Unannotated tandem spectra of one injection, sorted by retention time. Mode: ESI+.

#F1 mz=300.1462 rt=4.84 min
90.108:23%, 111.070:15%,
126.154:3%, 128.099:4%,
200.203:3%, 238.214:100%,
243.191:21%, 254.213:32%,
255.224:10%, 256.062:4%,
257.195:6%, 258.260:22%,
268.317:48%, 281.080:8%

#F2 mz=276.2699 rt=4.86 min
118.972:2%, 137.090:15%,
155.110:3%, 171.158:40%,
173.088:3%, 218.222:100%,
219.205:3%, 220.177:5%,
246.277:11%, 258.193:14%,
259.192:17%

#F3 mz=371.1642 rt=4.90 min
111.051:19%, 129.078:54%,
147.101:46%, 227.124:20%,
241.245:37%, 259.215:96%,
297.270:49%, 310.346:100%,
311.345:79%, 343.218:36%,
353.431:77%, 354.285:41%,
355.177:34%, 362.338:37%

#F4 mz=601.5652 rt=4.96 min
301.294:100%, 398.906:10%,
443.340:9%, 480.012:8%,
528.488:10%, 529.344:9%,
533.852:15%, 535.032:12%,
541.171:10%, 543.461:10%,
551.025:14%, 555.511:10%,
583.323:23%, 584.390:28%

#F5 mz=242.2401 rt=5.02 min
184.180:2%, 242.240:100%

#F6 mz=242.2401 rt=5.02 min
109.142:51%, 134.911:12%,
142.175:10%, 165.107:45%,
170.211:16%, 201.066:7%,
208.943:41%, 224.192:100%

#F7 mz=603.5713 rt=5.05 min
259.015:2%, 265.331:3%,
301.337:2%, 340.274:2%,
459.204:3%, 501.731:3%,
502.396:4%, 509.101:5%,
510.212:100%, 510.915:32%,
524.953:3%, 541.143:10%,
546.705:54%, 586.465:3%

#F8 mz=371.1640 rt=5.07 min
110.974:16%, 129.095:51%,
147.043:35%, 149.144:10%,
227.140:29%, 239.270:17%,
259.157:95%, 310.257:43%,
311.232:100%, 313.369:13%,
353.376:59%, 354.428:15%,
355.150:16%, 362.374:10%

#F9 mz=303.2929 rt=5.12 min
220.972:2%, 240.234:14%,
241.237:28%, 242.240:100%,
303.292:19%

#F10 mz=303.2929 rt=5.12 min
240.255:21%, 241.232:67%,
242.224:100%

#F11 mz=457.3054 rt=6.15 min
227.826:44%, 251.770:42%,
277.247:48%, 326.096:43%,
353.409:48%, 394.898:41%,
399.197:100%, 434.269:44%,
445.465:44%

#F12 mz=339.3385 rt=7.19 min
84.037:100%, 108.148:7%,
114.125:25%, 247.278:4%,
265.313:7%, 279.159:2%,
281.186:2%, 303.311:3%,
321.396:26%, 322.375:5%

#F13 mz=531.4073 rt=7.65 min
104.108:4%, 184.054:3%,
184.074:100%, 185.078:35%,
186.079:24%, 472.283:2%,
531.409:3%

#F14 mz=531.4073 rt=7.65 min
124.944:2%, 184.052:100%,
185.052:33%, 186.043:11%,
472.299:3%, 511.674:4%,
512.437:73%, 513.453:36%

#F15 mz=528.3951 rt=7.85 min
104.107:39%, 117.898:7%,
131.842:7%, 137.893:6%,
184.074:100%, 236.940:6%,
298.715:6%, 324.031:11%,
330.990:6%, 371.780:6%,
441.311:7%, 470.872:7%,
502.877:6%, 511.392:27%

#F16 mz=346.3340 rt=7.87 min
93.093:9%, 107.076:10%,
111.124:15%, 121.078:27%,
135.077:43%, 139.067:10%,
149.111:22%, 156.056:23%,
157.139:21%, 173.187:11%,
254.304:64%, 272.311:100%,
286.343:17%, 328.398:20%

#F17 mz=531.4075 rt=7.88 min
104.107:45%, 105.111:11%,
184.074:100%, 185.078:26%,
186.079:4%, 512.394:12%,
513.398:2%, 531.403:6%

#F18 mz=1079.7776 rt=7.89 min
104.107:67%, 146.982:4%,
184.074:3%, 492.310:100%,
551.384:44%

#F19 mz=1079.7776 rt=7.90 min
492.393:24%, 543.520:5%,
551.467:100%, 552.119:36%,
632.563:5%

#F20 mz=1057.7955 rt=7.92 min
511.517:13%, 528.622:5%,
529.716:100%, 543.514:5%,
631.852:2%, 632.600:16%

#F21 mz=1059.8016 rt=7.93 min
104.107:78%, 105.111:14%,
125.000:2%, 184.074:100%,
185.078:19%, 186.079:6%,
258.111:3%, 492.308:4%,
511.393:7%, 512.396:8%,
513.400:6%, 529.401:38%,
530.405:65%, 531.408:45%

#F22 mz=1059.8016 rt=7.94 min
511.448:13%, 512.434:14%,
513.454:5%, 529.452:81%,
530.458:100%, 531.447:40%,
543.438:5%, 544.481:6%,
545.478:2%, 632.567:16%,
633.562:27%, 634.565:12%

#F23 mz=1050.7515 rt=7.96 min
104.107:73%, 184.074:100%,
258.112:3%, 504.347:9%,
511.391:8%, 522.358:57%,
529.402:57%

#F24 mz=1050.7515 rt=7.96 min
504.405:15%, 511.469:15%,
522.369:100%, 523.350:2%,
528.588:7%, 529.458:94%,
536.389:6%, 543.489:7%,
625.447:24%, 632.450:24%,
991.739:2%

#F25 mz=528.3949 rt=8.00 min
101.068:5%, 104.107:37%,
117.067:5%, 123.890:5%,
184.074:100%, 222.844:6%,
262.068:6%, 269.129:5%,
321.958:5%, 347.227:5%,
347.266:5%, 511.390:16%

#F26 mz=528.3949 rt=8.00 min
183.980:40%, 509.546:6%,
510.406:100%, 511.412:25%

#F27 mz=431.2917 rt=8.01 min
274.188:22%, 282.340:36%,
301.321:26%, 321.067:25%,
343.366:36%, 357.422:41%,
370.735:35%, 373.362:100%,
379.757:24%, 387.359:21%,
411.315:20%, 412.427:32%,
413.475:100%, 414.392:35%

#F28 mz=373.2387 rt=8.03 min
116.996:2%, 118.127:10%,
121.938:3%, 156.181:2%,
220.220:2%, 221.261:14%,
228.272:2%, 283.280:10%,
310.672:3%, 325.368:5%,
354.428:100%, 355.371:31%,
357.272:3%

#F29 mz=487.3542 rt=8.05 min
346.696:100%, 426.383:15%,
468.669:12%, 469.452:66%,
470.106:41%

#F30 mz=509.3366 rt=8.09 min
367.426:3%, 368.401:6%,
447.424:4%, 448.652:100%,
465.541:5%, 491.418:11%

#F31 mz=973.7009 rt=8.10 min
346.408:15%, 469.337:21%,
486.394:5%, 487.361:100%,
912.659:5%

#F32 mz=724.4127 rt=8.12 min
378.895:11%, 391.364:8%,
396.422:10%, 576.126:14%,
577.571:9%, 580.619:10%,
582.557:11%, 637.378:47%,
651.619:8%, 663.731:19%,
666.320:13%, 675.573:11%,
706.520:93%, 707.593:100%

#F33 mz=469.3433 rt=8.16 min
154.984:3%, 268.311:2%,
272.335:11%, 315.342:8%,
408.385:10%, 413.081:39%,
424.794:2%, 426.272:100%,
450.256:4%, 451.378:9%

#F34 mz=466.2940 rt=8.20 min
121.001:5%, 194.977:4%,
346.341:63%, 368.330:17%,
386.436:8%, 448.331:100%,
449.402:14%

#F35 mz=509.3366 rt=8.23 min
447.381:3%, 448.311:93%,
466.257:100%, 466.906:3%,
491.256:13%

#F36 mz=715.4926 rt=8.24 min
340.020:100%, 365.749:38%,
419.099:33%, 441.356:32%,
444.002:35%, 495.487:50%,
527.741:74%, 565.664:35%,
593.098:32%, 612.331:53%,
633.541:44%, 655.377:61%,
657.707:32%, 697.955:81%

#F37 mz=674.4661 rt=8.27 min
459.266:8%, 460.271:23%,
461.326:20%, 489.210:11%,
527.307:10%, 543.791:6%,
545.179:100%, 583.356:15%,
599.673:8%, 600.646:22%,
601.307:61%, 639.511:29%,
656.270:13%, 657.311:62%

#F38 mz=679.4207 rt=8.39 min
184.148:2%, 291.327:3%,
292.255:6%, 401.314:10%,
433.395:2%, 481.336:2%,
530.778:4%, 597.164:3%,
605.483:3%, 617.585:3%,
660.877:11%, 661.667:24%,
662.521:100%

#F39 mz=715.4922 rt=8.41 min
445.325:35%, 459.295:33%,
549.936:31%, 556.751:40%,
633.321:61%, 638.431:41%,
639.634:57%, 641.796:32%,
654.407:48%, 655.150:29%,
657.037:19%, 659.578:26%,
668.931:46%, 697.557:100%

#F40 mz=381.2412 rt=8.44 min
95.092:8%, 153.166:9%,
183.204:11%, 210.124:7%,
251.198:8%, 281.238:9%,
307.182:8%, 317.396:10%,
321.383:8%, 322.974:7%,
335.412:28%, 339.256:8%,
363.393:100%, 364.446:8%

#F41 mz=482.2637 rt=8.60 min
104.107:16%, 167.980:45%,
184.075:4%, 421.211:100%,
439.223:6%, 482.262:79%

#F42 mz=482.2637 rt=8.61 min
167.967:13%, 421.264:100%,
465.435:12%

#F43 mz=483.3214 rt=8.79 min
143.080:4%, 171.173:6%,
227.159:21%, 268.241:100%,
283.343:5%, 330.382:5%,
401.275:9%, 422.895:10%,
425.351:8%, 426.197:6%,
439.332:5%, 465.527:17%,
466.552:11%, 474.902:5%

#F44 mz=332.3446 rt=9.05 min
91.084:4%, 106.113:6%,
107.104:5%, 162.099:5%,
216.106:8%, 247.108:15%,
254.152:3%, 273.946:5%,
290.294:5%, 296.167:2%,
313.391:100%, 314.349:17%,
315.309:2%

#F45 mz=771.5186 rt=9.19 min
364.276:12%, 381.316:5%,
419.281:8%, 529.203:64%,
530.237:100%, 586.403:12%,
641.942:6%, 642.607:5%,
663.606:4%, 669.434:7%,
689.214:13%, 690.410:5%,
713.346:5%, 753.663:10%

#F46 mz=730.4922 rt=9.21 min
379.333:5%, 489.201:7%,
527.317:13%, 544.538:12%,
545.286:28%, 583.409:34%,
599.662:7%, 601.205:100%,
602.056:4%, 639.447:6%,
657.282:6%, 695.601:4%,
711.726:4%, 713.525:87%

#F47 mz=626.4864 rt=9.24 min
283.251:62%, 415.344:2%,
608.538:14%, 609.427:100%

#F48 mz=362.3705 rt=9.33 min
91.114:10%, 92.106:5%,
268.306:37%, 269.310:100%,
270.297:12%

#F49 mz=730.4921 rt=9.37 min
177.072:9%, 527.229:16%,
545.235:37%, 583.384:35%,
589.429:10%, 590.279:10%,
599.971:47%, 601.304:100%,
648.078:16%, 656.736:10%,
672.592:11%, 694.675:11%,
695.875:17%, 713.539:25%

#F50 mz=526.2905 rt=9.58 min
167.980:22%, 185.991:2%,
465.237:100%, 483.247:5%,
526.290:90%

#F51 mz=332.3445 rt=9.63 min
88.091:5%, 89.122:20%,
162.081:11%, 170.061:23%,
177.089:12%, 195.222:17%,
224.227:52%, 254.097:100%,
256.111:13%, 259.191:38%,
274.128:31%, 274.991:28%,
286.271:30%, 296.171:10%

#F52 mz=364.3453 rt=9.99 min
252.252:3%, 290.337:100%,
344.391:3%, 345.421:29%,
346.372:85%, 346.993:4%

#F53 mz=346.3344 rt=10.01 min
83.062:25%, 95.126:37%,
121.154:57%, 123.106:31%,
127.149:17%, 135.166:72%,
136.123:23%, 137.069:19%,
156.157:16%, 172.199:22%,
252.141:28%, 290.325:100%,
327.357:28%, 328.374:52%

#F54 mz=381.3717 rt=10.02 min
122.088:69%, 127.044:65%,
136.177:68%, 191.768:76%,
324.008:100%, 345.401:76%,
358.701:82%

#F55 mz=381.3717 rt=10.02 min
309.363:2%, 321.358:3%,
322.983:5%, 337.319:2%,
344.692:3%, 345.396:5%,
363.304:34%, 364.329:100%,
365.870:4%

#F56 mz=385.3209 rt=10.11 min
147.956:1%, 148.099:1%,
160.034:1%, 287.129:2%,
290.742:1%, 322.982:2%,
324.327:43%, 328.724:1%,
330.323:2%, 366.786:1%,
385.320:100%

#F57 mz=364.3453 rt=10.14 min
254.246:22%, 271.280:17%,
272.273:100%, 289.295:5%,
290.293:59%, 344.329:2%,
345.347:18%, 346.311:54%

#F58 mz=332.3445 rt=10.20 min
91.055:5%, 106.060:13%,
135.993:7%, 170.116:3%,
225.282:3%, 242.150:2%,
246.925:4%, 250.007:9%,
272.253:7%, 282.315:6%,
290.320:3%, 313.347:100%,
314.247:23%, 315.306:4%

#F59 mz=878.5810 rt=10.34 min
527.265:22%, 577.626:8%,
579.455:6%, 583.418:13%,
637.413:21%, 675.503:12%,
691.617:7%, 692.686:23%,
693.439:83%, 731.544:75%,
748.391:21%, 749.232:100%,
787.397:21%, 843.579:19%

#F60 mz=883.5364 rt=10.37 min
443.267:3%, 527.542:5%,
575.403:13%, 583.480:4%,
605.389:100%, 606.362:22%,
631.539:5%, 661.517:49%,
662.552:8%, 823.654:4%,
866.289:4%

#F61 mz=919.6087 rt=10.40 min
435.401:32%, 560.261:37%,
607.335:35%, 615.361:32%,
635.146:68%, 799.522:60%,
833.942:36%, 834.871:43%,
837.296:100%, 845.770:37%,
861.482:86%, 862.368:37%,
876.296:34%, 890.099:45%

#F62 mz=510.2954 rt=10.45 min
104.107:10%, 167.980:40%,
184.074:3%, 449.242:100%,
467.253:6%, 510.294:83%

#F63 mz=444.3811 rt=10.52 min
294.115:12%, 311.347:23%,
325.776:27%, 362.202:14%,
363.265:10%, 365.422:11%,
385.243:10%, 386.380:31%,
391.371:9%, 412.423:12%,
416.113:10%, 419.077:14%,
427.422:100%, 436.284:10%

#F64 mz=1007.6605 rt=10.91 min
581.245:21%, 584.884:29%,
625.373:30%, 700.788:46%,
701.475:21%, 834.535:30%,
882.116:16%, 925.647:100%,
933.740:40%, 947.421:79%,
949.522:29%, 950.830:20%,
962.516:16%, 989.840:43%

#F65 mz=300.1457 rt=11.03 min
178.900:1%, 288.332:1%,
300.146:100%

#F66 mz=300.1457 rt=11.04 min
123.085:6%, 143.025:8%,
179.192:7%, 199.093:5%,
212.160:4%, 225.135:7%,
229.073:5%, 241.259:20%,
265.305:6%, 269.289:11%,
271.285:4%, 282.353:97%,
283.336:100%, 284.049:5%

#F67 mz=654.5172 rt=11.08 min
311.300:80%, 443.360:4%,
635.738:3%, 636.932:21%,
637.554:100%

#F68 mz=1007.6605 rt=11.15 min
643.332:27%, 701.014:50%,
711.510:33%, 799.679:25%,
819.702:26%, 837.508:53%,
874.950:43%, 922.665:70%,
925.711:46%, 939.584:100%,
948.438:26%, 949.639:57%,
975.738:35%, 989.888:40%

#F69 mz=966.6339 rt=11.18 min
673.349:32%, 703.012:30%,
802.545:45%, 821.446:27%,
837.469:26%, 881.760:29%,
893.356:77%, 906.606:78%,
907.684:34%, 908.704:30%,
915.145:41%, 931.606:50%,
948.235:28%, 949.751:100%

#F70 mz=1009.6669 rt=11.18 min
703.241:29%, 704.083:46%,
717.522:36%, 877.447:26%,
888.484:50%, 895.451:21%,
927.122:27%, 935.826:25%,
949.613:100%, 950.379:55%,
965.376:29%, 971.734:23%,
974.931:24%, 992.934:51%

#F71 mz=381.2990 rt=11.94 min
380.261:1%, 380.282:1%,
380.313:2%, 380.352:100%,
380.438:1%, 381.204:1%,
381.239:1%, 381.261:1%,
381.301:57%, 381.356:25%

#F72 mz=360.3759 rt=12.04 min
89.090:37%, 105.051:55%,
106.070:78%, 152.103:38%,
219.140:50%, 312.348:72%,
314.335:38%, 315.708:100%,
316.392:46%

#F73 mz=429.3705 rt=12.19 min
177.194:13%, 271.282:11%,
319.005:22%, 331.752:11%,
341.145:100%, 342.093:13%,
344.671:16%, 346.910:15%,
369.302:14%, 370.378:11%,
371.270:33%, 372.404:20%,
386.205:12%, 410.737:14%

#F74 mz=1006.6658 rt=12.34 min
543.356:9%, 599.399:16%,
653.271:19%, 675.407:12%,
691.385:9%, 709.179:81%,
731.526:22%, 747.458:27%,
764.819:75%, 765.438:100%,
803.465:33%, 819.546:18%,
820.336:17%, 821.325:100%

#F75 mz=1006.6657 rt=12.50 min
599.352:27%, 653.291:18%,
675.590:11%, 708.142:18%,
709.234:55%, 711.517:10%,
731.502:15%, 747.495:36%,
763.861:20%, 764.925:50%,
765.530:77%, 803.486:15%,
820.122:15%, 821.198:100%

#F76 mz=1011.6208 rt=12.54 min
703.505:13%, 711.586:6%,
731.482:14%, 732.384:12%,
733.442:100%, 734.633:28%,
899.625:28%, 920.534:11%,
921.719:90%, 922.700:9%,
929.396:12%, 954.042:10%,
970.642:6%, 993.427:7%

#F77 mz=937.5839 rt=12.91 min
259.180:4%, 629.477:14%,
637.465:59%, 659.468:100%,
660.260:4%, 661.490:16%

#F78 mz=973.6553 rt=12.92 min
259.301:11%, 463.335:27%,
555.351:100%, 616.518:15%,
617.392:20%, 635.613:13%,
813.502:9%, 853.527:12%,
881.643:14%, 888.572:37%,
892.412:10%, 907.983:19%,
913.496:50%, 955.643:40%

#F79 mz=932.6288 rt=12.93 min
433.695:44%, 461.280:65%,
534.202:100%, 617.356:58%,
621.192:82%, 633.929:76%,
816.602:41%, 834.878:61%,
843.807:54%, 846.154:43%,
850.919:54%, 856.746:80%,
870.797:52%, 872.671:51%

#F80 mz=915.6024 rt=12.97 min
266.177:64%, 359.122:60%,
511.318:100%, 513.251:49%,
581.570:69%, 697.773:74%,
795.715:56%, 830.911:98%,
855.620:80%, 857.584:88%,
866.387:59%, 877.042:53%,
896.858:60%, 898.824:55%

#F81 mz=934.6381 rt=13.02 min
527.448:18%, 637.177:12%,
693.175:35%, 731.552:24%,
748.242:28%, 749.415:100%,
787.606:13%, 805.271:10%,
852.614:29%, 861.472:20%,
874.518:23%, 876.435:10%,
899.807:37%, 916.470:25%

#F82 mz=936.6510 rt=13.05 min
637.553:71%, 658.530:27%,
659.563:100%, 660.542:28%,
661.557:28%, 694.224:26%,
695.309:39%, 733.530:22%,
749.412:21%, 750.546:68%,
751.453:55%, 851.619:55%,
894.687:39%, 901.869:32%

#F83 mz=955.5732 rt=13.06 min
545.244:26%, 579.523:17%,
589.653:14%, 645.670:21%,
648.968:18%, 663.415:33%,
676.596:18%, 677.521:100%,
695.650:46%, 843.544:26%,
898.539:16%, 899.751:15%,
927.682:27%, 937.583:30%

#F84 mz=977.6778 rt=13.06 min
647.578:55%, 685.430:100%,
699.423:76%, 717.504:48%,
805.365:44%, 859.803:48%,
861.650:41%, 878.065:76%,
895.090:65%, 917.506:61%,
919.972:35%, 920.859:44%,
941.700:55%, 959.370:45%

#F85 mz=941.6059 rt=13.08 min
631.458:5%, 632.459:10%,
633.555:4%, 640.505:4%,
661.491:37%, 662.485:100%,
663.475:38%

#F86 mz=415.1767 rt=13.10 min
106.974:71%, 119.064:10%,
148.993:15%, 159.035:54%,
171.097:8%, 189.120:16%,
201.056:27%, 213.097:15%,
219.091:45%, 231.060:40%,
249.063:78%, 267.141:15%,
309.066:100%, 397.293:9%

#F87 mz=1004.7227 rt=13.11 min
518.406:29%, 534.511:29%,
582.889:31%, 619.629:32%,
628.222:27%, 637.373:34%,
693.643:59%, 731.539:88%,
748.275:27%, 868.794:59%,
923.000:53%, 946.820:37%,
958.195:29%, 986.850:100%

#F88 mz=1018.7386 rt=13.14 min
269.222:12%, 648.613:18%,
675.616:12%, 710.430:13%,
731.587:24%, 740.374:26%,
758.782:16%, 875.830:25%,
925.550:13%, 926.555:18%,
955.496:100%, 958.600:60%,
959.550:31%, 972.923:23%

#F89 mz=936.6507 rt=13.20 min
528.361:14%, 529.352:29%,
693.500:15%, 694.363:45%,
695.305:49%, 732.438:17%,
733.457:60%, 749.632:39%,
750.607:56%, 751.543:100%,
789.522:26%, 806.755:14%,
807.584:18%, 901.587:60%

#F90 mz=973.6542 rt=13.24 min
331.248:40%, 349.013:19%,
614.762:21%, 617.606:36%,
689.929:22%, 695.479:43%,
733.575:32%, 853.779:36%,
915.976:58%, 916.733:100%,
917.610:42%, 918.609:18%,
941.779:25%, 943.698:18%

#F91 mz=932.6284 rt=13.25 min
501.511:7%, 503.435:11%,
525.680:12%, 572.362:11%,
787.506:70%, 803.304:13%,
812.929:8%, 816.275:7%,
834.700:11%, 842.652:7%,
872.704:16%, 888.391:7%,
897.733:100%, 900.507:52%

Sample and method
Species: Homo sapiens
Instrument: LTQ Orbitrap Velos
Strain: HEK293T
Material: cells
Time: 48 h
Treatment: viral protein NSP13 plasmid
Title: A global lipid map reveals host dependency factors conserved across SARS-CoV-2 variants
